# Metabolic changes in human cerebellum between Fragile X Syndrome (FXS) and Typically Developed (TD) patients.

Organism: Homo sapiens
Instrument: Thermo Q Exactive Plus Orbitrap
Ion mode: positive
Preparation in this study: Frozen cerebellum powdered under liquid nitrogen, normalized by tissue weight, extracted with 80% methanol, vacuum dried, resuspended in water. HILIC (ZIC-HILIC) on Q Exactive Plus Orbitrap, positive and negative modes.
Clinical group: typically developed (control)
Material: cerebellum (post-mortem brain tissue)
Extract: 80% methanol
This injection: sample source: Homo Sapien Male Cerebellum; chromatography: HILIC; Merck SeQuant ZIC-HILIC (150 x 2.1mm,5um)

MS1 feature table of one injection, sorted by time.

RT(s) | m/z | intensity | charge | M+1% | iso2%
531 | 86.097 | 1.6e5 | - | - | -
531 | 381.103 | 1.5e5 | - | - | -
531 | 272.171 | 1.3e5 | - | - | -
531 | 177.100 | 1.1e5 | - | - | -
531 | 221.113 | 7.1e4 | - | - | -
531 | 387.190 | 6.5e4 | - | - | -
531 | 235.993 | 5.5e4 | - | - | -
531 | 193.134 | 5.4e4 | - | - | -
531 | 247.092 | 5.1e4 | - | - | -
531 | 160.097 | 4.0e4 | - | - | -
531 | 118.065 | 3.8e4 | - | - | -
531 | 381.150 | 3.7e4 | - | - | -
531 | 141.102 | 3.4e4 | - | - | -
531 | 186.185 | 3.1e4 | - | - | -
533 | 339.013 | 1.3e5 | - | - | -
533 | 358.999 | 1.3e5 | - | - | -
533 | 133.097 | 8.3e4 | - | - | -
533 | 276.166 | 8.2e4 | - | - | -
533 | 360.994 | 7.9e4 | - | - | -
533 | 470.054 | 6.6e4 | - | - | -
533 | 708.512 | 5.9e4 | - | - | -
533 | 160.073 | 4.4e4 | - | - | -
533 | 171.100 | 4.4e4 | - | - | -
533 | 533.387 | 4.1e4 | - | - | -
534 | 285.119 | 1.7e5 | - | - | -
534 | 365.012 | 1.5e5 | - | - | -
534 | 395.012 | 7.2e4 | - | - | -
534 | 386.994 | 6.7e4 | - | - | -
534 | 204.087 | 6.3e4 | - | - | -
534 | 124.087 | 4.9e4 | - | - | -
534 | 375.025 | 3.4e4 | - | - | -
534 | 154.087 | 3.1e4 | - | - | -
534 | 219.174 | 3.0e4 | - | - | -
535 | 231.989 | 2.4e5 | - | - | -
535 | 182.022 | 1.2e5 | - | - | -
535 | 263.081 | 9.8e4 | - | - | -
535 | 373.030 | 8.8e4 | - | - | -
535 | 157.061 | 6.4e4 | - | - | -
535 | 367.008 | 6.0e4 | - | - | -
535 | 338.015 | 4.7e4 | - | - | -
535 | 184.018 | 4.4e4 | - | - | -
535 | 167.154 | 3.8e4 | - | - | -
535 | 166.999 | 2.6e4 | - | - | -
535 | 87.056 | 2.5e4 | - | - | -
537 | 74.024 | 1.9e5 | - | - | -
537 | 227.010 | 1.5e5 | - | - | -
537 | 93.045 | 1.1e5 | - | - | -
537 | 144.065 | 9.0e4 | - | - | -
537 | 181.014 | 8.3e4 | - | - | -
537 | 302.134 | 6.7e4 | - | - | -
537 | 425.198 | 6.6e4 | - | - | -
537 | 506.068 | 5.5e4 | - | - | -
537 | 314.269 | 4.8e4 | - | - | -
537 | 190.994 | 4.6e4 | - | - | -
537 | 142.123 | 4.4e4 | - | - | -
537 | 142.991 | 3.9e4 | - | - | -
537 | 229.025 | 3.8e4 | - | - | -
537 | 179.129 | 3.3e4 | - | - | -
537 | 214.180 | 3.2e4 | - | - | -
537 | 511.958 | 3.2e4 | - | - | -
537 | 646.991 | 2.7e4 | - | - | -
538 | 324.997 | 2.7e5 | - | - | -
538 | 430.087 | 1.3e5 | - | - | -
538 | 141.983 | 1.3e5 | - | - | -
538 | 323.999 | 1.1e5 | - | - | -
538 | 456.039 | 9.5e4 | - | - | -
538 | 140.996 | 7.9e4 | - | - | -
538 | 432.082 | 6.9e4 | - | - | -
538 | 201.087 | 5.8e4 | - | - | -
538 | 125.972 | 5.2e4 | - | - | -
538 | 345.981 | 4.6e4 | - | - | -
538 | 326.995 | 4.2e4 | - | - | -
538 | 206.139 | 4.1e4 | - | - | -
538 | 420.331 | 3.8e4 | - | - | -
538 | 185.983 | 3.8e4 | - | - | -
538 | 273.015 | 3.6e4 | - | - | -
538 | 103.087 | 3.5e4 | - | - | -
538 | 232.021 | 3.5e4 | - | - | -
538 | 252.144 | 3.4e4 | - | - | -
538 | 143.154 | 3.3e4 | - | - | -
538 | 361.074 | 3.3e4 | - | - | -
538 | 170.118 | 3.1e4 | - | - | -
538 | 138.066 | 2.7e4 | - | - | -
538 | 117.066 | 2.6e4 | - | - | -
538 | 178.059 | 2.4e4 | - | - | -
538 | 221.074 | 2.3e4 | - | - | -
540 | 157.074 | 1.8e5 | - | - | -
540 | 156.070 | 1.2e5 | - | - | -
540 | 234.984 | 7.4e4 | - | - | -
540 | 305.182 | 6.1e4 | - | - | -
540 | 360.957 | 6.0e4 | - | - | -
540 | 452.068 | 5.8e4 | - | - | -
540 | 211.001 | 4.1e4 | - | - | -
540 | 161.111 | 3.8e4 | - | - | -
541 | 178.009 | 2.5e5 | - | - | -
541 | 219.098 | 1.2e5 | - | - | -
541 | 346.979 | 1.1e5 | - | - | -
541 | 193.983 | 9.3e4 | - | - | -
541 | 248.160 | 8.2e4 | - | - | -
541 | 336.140 | 6.0e4 | - | - | -
541 | 365.207 | 4.5e4 | - | - | -
541 | 188.055 | 4.1e4 | - | - | -
541 | 368.059 | 3.7e4 | - | - | -
541 | 368.425 | 3.4e4 | - | - | -
541 | 180.102 | 3.0e4 | - | - | -
541 | 158.165 | 2.9e4 | - | - | -
541 | 160.116 | 2.7e4 | - | - | -
543 | 279.085 | 1.1e5 | - | - | -
543 | 271.103 | 9.6e4 | - | - | -
543 | 128.107 | 4.2e4 | - | - | -
543 | 366.966 | 3.6e4 | - | - | -
543 | 97.040 | 3.0e4 | - | - | -
543 | 180.159 | 2.6e4 | - | - | -
544 | 252.973 | 1.7e5 | - | - | -
544 | 126.103 | 7.7e4 | - | - | -
544 | 429.279 | 4.7e4 | - | - | -
544 | 192.033 | 4.6e4 | - | - | -
544 | 268.947 | 3.7e4 | - | - | -
544 | 285.093 | 3.5e4 | - | - | -
544 | 228.123 | 3.4e4 | - | - | -
544 | 164.107 | 2.4e4 | - | - | -
546 | 428.036 | 1.6e5 | - | - | -
546 | 254.968 | 6.0e4 | - | - | -
546 | 251.939 | 4.2e4 | - | - | -
546 | 88.079 | 3.7e4 | - | - | -
546 | 141.091 | 2.8e4 | - | - | -
546 | 157.170 | 2.5e4 | - | - | -
547 | 275.053 | 1.1e5 | - | - | -
547 | 132.981 | 4.1e4 | - | - | -
547 | 532.439 | 3.8e4 | - | - | -
547 | 124.087 | 3.5e4 | - | - | -
547 | 88.073 | 3.4e4 | - | - | -
549 | 284.053 | 5.8e4 | - | - | -
549 | 684.202 | 3.8e4 | - | - | -
549 | 297.034 | 3.3e4 | - | - | -
549 | 199.991 | 2.8e4 | - | - | -
549 | 392.287 | 2.8e4 | - | - | -
549 | 182.009 | 2.7e4 | - | - | -
549 | 258.206 | 2.6e4 | - | - | -
549 | 209.154 | 2.4e4 | - | - | -
549 | 195.138 | 2.2e4 | - | - | -
549 | 143.040 | 2.2e4 | - | - | -
549 | 267.913 | 1.9e4 | - | - | -
550 | 489.115 | 1.4e5 | - | - | -
550 | 249.108 | 5.3e4 | - | - | -
550 | 125.038 | 4.6e4 | - | - | -
550 | 253.023 | 4.1e4 | - | - | -
550 | 302.063 | 2.9e4 | - | - | -
550 | 324.045 | 2.8e4 | - | - | -
550 | 399.250 | 2.7e4 | - | - | -
550 | 124.112 | 2.6e4 | - | - | -
550 | 182.190 | 2.3e4 | - | - | -
550 | 760.219 | 2.0e4 | - | - | -
550 | 796.539 | 1.8e4 | - | - | -
552 | 276.119 | 1.5e5 | - | - | -
552 | 78.956 | 3.2e4 | - | - | -
552 | 142.098 | 3.1e4 | - | - | -
552 | 298.101 | 2.7e4 | - | - | -
552 | 119.090 | 2.5e4 | - | - | -
552 | 192.024 | 2.3e4 | - | - | -
552 | 184.889 | 2.1e4 | - | - | -
553 | 235.092 | 1.0e5 | - | - | -
553 | 215.102 | 5.2e4 | - | - | -
553 | 275.135 | 3.1e4 | - | - | -
553 | 171.142 | 2.8e4 | - | - | -
553 | 263.053 | 2.4e4 | - | - | -
553 | 181.122 | 2.4e4 | - | - | -
553 | 252.144 | 2.3e4 | - | - | -
553 | 300.906 | 2.2e4 | - | - | -
553 | 234.185 | 2.0e4 | - | - | -
553 | 253.180 | 2.0e4 | - | - | -
553 | 285.200 | 1.6e4 | - | - | -
554 | 176.067 | 4.4e4 | - | - | -
554 | 88.079 | 3.7e4 | - | - | -
554 | 115.954 | 3.7e4 | - | - | -
554 | 254.111 | 3.4e4 | - | - | -
554 | 258.279 | 2.9e4 | - | - | -
554 | 143.118 | 2.2e4 | - | - | -
554 | 117.066 | 2.2e4 | - | - | -
554 | 154.923 | 2.1e4 | - | - | -
556 | 175.083 | 4.5e4 | - | - | -
556 | 206.083 | 2.6e4 | - | - | -
556 | 307.948 | 2.5e4 | - | - | -
556 | 139.087 | 2.3e4 | - | - | -
556 | 166.065 | 2.2e4 | - | - | -
557 | 257.007 | 4.1e4 | - | - | -
557 | 162.998 | 3.8e4 | - | - | -
557 | 201.976 | 3.6e4 | - | - | -
557 | 170.118 | 2.5e4 | - | - | -
557 | 89.073 | 2.5e4 | - | - | -
557 | 184.980 | 2.2e4 | - | - | -
557 | 180.087 | 2.0e4 | - | - | -
559 | 608.089 | 5.6e4 | - | - | -
559 | 358.233 | 3.1e4 | - | - | -
559 | 324.059 | 2.9e4 | - | - | -
559 | 303.178 | 2.8e4 | - | - | -
559 | 309.041 | 2.6e4 | - | - | -
559 | 160.181 | 2.5e4 | - | - | -
559 | 325.220 | 2.4e4 | - | - | -
559 | 96.064 | 2.2e4 | - | - | -
